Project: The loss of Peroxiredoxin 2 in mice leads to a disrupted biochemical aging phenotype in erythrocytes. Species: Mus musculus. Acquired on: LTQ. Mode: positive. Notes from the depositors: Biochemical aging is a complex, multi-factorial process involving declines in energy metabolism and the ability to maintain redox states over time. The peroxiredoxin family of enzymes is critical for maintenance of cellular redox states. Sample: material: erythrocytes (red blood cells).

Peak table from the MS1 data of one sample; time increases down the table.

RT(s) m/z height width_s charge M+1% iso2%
58 562.0 2.0e4 3 - - -
58 146.1 1.3e4 3 - - -
58 216.2 1.2e4 5 - - -
58 330.3 1.0e4 4 - - -
58 303.2 7.4e3 2 - - -
59 162.1 3.7e4 2 - - -
59 412.0 6.5e3 5 - - -
60 484.3 5.3e4 4 1 32 -
60 218.1 1.9e4 4 - - -
60 224.1 1.6e4 5 - - -
60 274.0 1.1e4 2 - - -
60 233.2 9.9e3 10 - - -
60 133.1 5.5e4 2 - - -
60 256.1 1.4e4 4 - - -
60 134.1 1.1e4 7 - - -
60 265.1 1.1e4 2 - - -
60 536.0 9.3e3 2 1 27 -
60 240.1 8.8e3 3 - - -
60 193.1 8.7e3 4 - - -
60 444.9 7.6e3 4 - - -
61 250.1 7.1e3 3 - - -
61 257.1 6.3e3 15 - - -
61 341.9 6.2e3 4 - - -
62 130.1 5.3e4 2 - - -
62 186.1 4.5e4 16 - - -
62 437.1 5.4e4 2 1 21 -
62 339.1 2.4e4 2 - - -
62 164.0 1.3e4 11 - - -
62 329.7 9.9e3 8 - - -
62 435.1 8.0e3 6 - - -
62 428.0 1.3e4 4 - - -
62 194.1 7.1e3 10 - - -
63 409.2 1.8e4 3 - - -
63 407.1 9.5e3 2 1 19 -
64 195.9 1.9e4 8 - - -
64 260.1 6.6e3 6 - - -
65 230.0 3.1e4 2 - - -
65 509.6 9.9e3 4 - - -
65 536.1 9.6e3 2 - - -
65 269.3 6.4e3 3 - - -
